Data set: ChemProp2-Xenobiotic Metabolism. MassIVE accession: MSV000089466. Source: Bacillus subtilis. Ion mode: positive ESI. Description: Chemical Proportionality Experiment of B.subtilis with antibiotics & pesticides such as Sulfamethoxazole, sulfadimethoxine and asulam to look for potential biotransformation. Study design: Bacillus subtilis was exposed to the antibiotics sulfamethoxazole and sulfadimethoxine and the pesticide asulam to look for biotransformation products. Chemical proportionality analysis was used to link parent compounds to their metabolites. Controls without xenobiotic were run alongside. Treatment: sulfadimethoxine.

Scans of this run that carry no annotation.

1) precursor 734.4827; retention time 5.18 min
57.0704 : 5;
59.0499 : 6;
71.1028 : 3;
74.0971 : 100;
80.9482 : 5;
131.0875 : 5;
147.1851 : 11;
183.1626 : 51;
185.1593 : 56;
303.3270 : 6;
520.4146 : 4;
574.7842 : 4

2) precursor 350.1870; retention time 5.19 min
74.0971 : 100;
96.0789 : 15;
132.0551 : 65;
185.2107 : 7;
219.2548 : 17;
229.9998 : 6;
231.0064 : 8;
303.3257 : 9;
330.0542 : 7

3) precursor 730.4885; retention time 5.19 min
74.0971 : 100;
147.1856 : 13;
183.1624 : 86;
184.1678 : 2;
185.1594 : 17;
217.7653 : 6;
292.2286 : 4;
303.3210 : 3;
401.2953 : 3;
650.4507 : 4

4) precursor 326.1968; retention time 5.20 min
80.9485 : 1;
137.0085 : 3;
153.0035 : 16;
155.0191 : 21;
171.0140 : 100;
178.0352 : 1;
194.0301 : 5;
219.0871 : 4;
221.1024 : 16;
237.0973 : 42;
244.1189 : 2;
260.1143 : 3;
303.1808 : 23

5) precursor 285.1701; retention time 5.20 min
57.0706 : 1;
80.9484 : 1;
137.0089 : 2;
153.0037 : 11;
155.0192 : 23;
171.0141 : 100;
178.0355 : 2;
194.0303 : 5;
220.0221 : 3;
221.1034 : 8;
237.0974 : 20

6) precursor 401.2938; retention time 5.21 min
57.0705 : 3;
74.0971 : 100;
147.1853 : 4;
183.1622 : 12;
303.3196 : 1

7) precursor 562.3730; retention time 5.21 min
57.0706 : 9;
59.0498 : 3;
74.0971 : 100;
80.9484 : 3;
163.1116 : 10;
181.1375 : 3;
188.0702 : 2;
227.8655 : 3;
303.3281 : 6;
545.5671 : 3

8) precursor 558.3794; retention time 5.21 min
57.0706 : 11;
74.0971 : 100;
85.0655 : 1;
111.0811 : 1;
133.1014 : 11;
149.0964 : 3;
153.0911 : 1;
171.1015 : 2;
189.1121 : 1;
217.8961 : 1

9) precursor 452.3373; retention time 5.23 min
57.0339 : 2;
57.0706 : 12;
74.0971 : 100;
94.1157 : 3;
124.0369 : 3;
133.0174 : 3;
133.0869 : 2;
179.2068 : 2;
188.0351 : 4;
217.9053 : 14;
303.3114 : 3;
303.3475 : 3;
388.2794 : 9;
442.7916 : 3

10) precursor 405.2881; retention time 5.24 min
65.0186 : 2;
74.0971 : 100;
75.8807 : 2;
82.9457 : 2;
83.0495 : 8;
133.0651 : 22;
135.8335 : 2;
163.1113 : 7;
183.1630 : 4;
185.1595 : 9;
218.0278 : 14;
233.1159 : 6;
303.3242 : 4

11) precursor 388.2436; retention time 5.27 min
62.9824 : 100;
74.0971 : 3;
300.2276 : 2;
314.2425 : 2;
326.2424 : 1;
340.2225 : 12;
358.2328 : 86;
370.2334 : 7;
388.2434 : 92

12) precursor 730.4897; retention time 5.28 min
59.0498 : 4;
74.0971 : 100;
80.9484 : 3;
116.9611 : 3;
124.0444 : 3;
147.1857 : 16;
183.1624 : 95;
185.1593 : 15;
190.9946 : 2;
217.7706 : 13;
292.2263 : 4;
303.3250 : 6;
323.6876 : 3;
457.9448 : 3;
696.6058 : 3

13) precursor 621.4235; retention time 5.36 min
59.0500 : 2;
70.0658 : 3;
74.0971 : 100;
147.1858 : 9;
183.1626 : 51;
185.1596 : 12;
219.0527 : 3;
621.4208 : 4

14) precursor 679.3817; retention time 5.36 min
59.0499 : 6;
74.0971 : 60;
96.0786 : 10;
132.0553 : 100;
134.0523 : 21;
147.1853 : 3;
167.0289 : 3;
171.0273 : 3;
171.1366 : 4;
183.1621 : 20;
185.1588 : 4;
205.1443 : 12;
207.1415 : 4;
209.2091 : 4;
241.1210 : 11;
243.1196 : 4;
303.3344 : 8;
350.1877 : 8;
352.1854 : 9;
523.1125 : 4;
630.3797 : 3

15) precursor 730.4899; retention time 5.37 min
57.0707 : 2;
74.0971 : 100;
147.1857 : 15;
183.1624 : 83;
184.1670 : 1;
185.1596 : 17;
217.2635 : 5;
292.2281 : 4;
294.2254 : 2;
303.3245 : 2;
401.2944 : 2;
403.2928 : 3

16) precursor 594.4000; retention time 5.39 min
57.0707 : 11;
74.0971 : 100;
80.9485 : 2;
133.1005 : 2;
153.0913 : 8;
172.9785 : 1;
224.8090 : 1;
303.3331 : 3

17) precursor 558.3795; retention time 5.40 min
57.0706 : 12;
74.0971 : 100;
85.0655 : 1;
91.0548 : 1;
111.0808 : 1;
133.1013 : 13;
149.0962 : 3;
153.0912 : 1;
171.1017 : 2;
189.1122 : 1

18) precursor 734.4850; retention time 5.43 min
59.0497 : 6;
74.0971 : 100;
75.1000 : 2;
80.9484 : 2;
116.9841 : 2;
147.1855 : 14;
183.1624 : 51;
184.1650 : 3;
185.1595 : 49;
256.8212 : 3;
294.2274 : 3;
318.0805 : 2;
372.2489 : 9;
617.9955 : 3;
713.1414 : 2

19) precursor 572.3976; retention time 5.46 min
57.0341 : 4;
57.0706 : 11;
59.0499 : 24;
74.0971 : 100;
81.0315 : 2;
88.0762 : 2;
89.0603 : 2;
96.0788 : 2;
105.0702 : 3;
111.0804 : 1;
117.0912 : 4;
132.0552 : 18;
133.1015 : 8;
134.0523 : 13;
153.0911 : 1;
183.1623 : 2;
185.1589 : 1;
200.9816 : 1;
205.1436 : 2;
243.1161 : 1;
270.2795 : 3;
572.4005 : 2

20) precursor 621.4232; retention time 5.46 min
57.0706 : 2;
59.0500 : 1;
74.0971 : 100;
147.1858 : 9;
183.1625 : 50;
185.1594 : 12;
621.4219 : 2

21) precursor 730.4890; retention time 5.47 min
57.0707 : 2;
59.0499 : 2;
74.0971 : 100;
147.1857 : 14;
183.1624 : 93;
184.1657 : 1;
185.1595 : 18;
292.2289 : 5;
294.2245 : 2;
401.2922 : 2;
403.2903 : 3

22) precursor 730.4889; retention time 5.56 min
57.0706 : 2;
59.0499 : 3;
74.0971 : 100;
147.1858 : 14;
183.1624 : 88;
184.1663 : 1;
185.1595 : 17;
292.2283 : 4;
294.2252 : 2;
401.2946 : 3;
403.2910 : 2

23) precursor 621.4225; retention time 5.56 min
57.0707 : 2;
59.0499 : 3;
74.0971 : 100;
147.1857 : 10;
183.1624 : 55;
185.1594 : 14;
218.0947 : 1

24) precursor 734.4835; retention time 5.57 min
59.0498 : 1;
74.0971 : 100;
75.1003 : 3;
101.0602 : 3;
147.1857 : 12;
183.1625 : 55;
184.1662 : 3;
185.1594 : 50;
186.1618 : 2;
219.0780 : 3;
292.2266 : 2;
294.2251 : 3;
296.2241 : 1;
403.2894 : 2;
405.2876 : 2

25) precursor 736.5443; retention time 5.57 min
57.0707 : 10;
59.0499 : 1;
74.0971 : 100;
147.1857 : 3;
183.1626 : 8;
185.1595 : 14;
303.3134 : 1;
327.0788 : 1;
383.1413 : 3;
439.2035 : 4;
495.2663 : 7;
551.3266 : 3;
607.3919 : 2

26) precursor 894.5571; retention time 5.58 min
74.0971 : 81;
147.1858 : 16;
183.1625 : 100;
184.1660 : 3;
185.1594 : 32;
238.8005 : 1;
292.2280 : 6;
294.2249 : 6;
303.3432 : 2;
401.2943 : 13;
402.2966 : 1;
403.2917 : 24;
405.2878 : 5;
803.5670 : 1

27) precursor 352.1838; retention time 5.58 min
57.0704 : 3;
74.0971 : 100;
95.0193 : 2;
96.0792 : 15;
132.0553 : 45;
134.0524 : 20;
303.3212 : 5

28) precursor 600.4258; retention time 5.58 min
57.0341 : 1;
57.0706 : 12;
59.0499 : 5;
74.0971 : 100;
89.0601 : 5;
91.0544 : 1;
105.0698 : 2;
133.0865 : 2;
133.1010 : 11;
153.0908 : 1;
171.1017 : 1;
213.1490 : 1;
303.3268 : 1

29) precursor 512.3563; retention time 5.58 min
57.0707 : 5;
74.0971 : 100;
78.1026 : 4;
88.0788 : 4;
89.0606 : 24;
133.0861 : 13;
133.1019 : 5;
147.1856 : 5;
149.0951 : 4;
183.1626 : 26;
185.1592 : 9;
303.3336 : 4;
329.8122 : 4

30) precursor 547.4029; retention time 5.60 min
57.0707 : 11;
74.0971 : 100;
85.9373 : 2;
86.0968 : 2;
250.0630 : 4;
303.3250 : 5;
306.1247 : 12;
362.1892 : 21;
418.2517 : 10;
474.3106 : 3
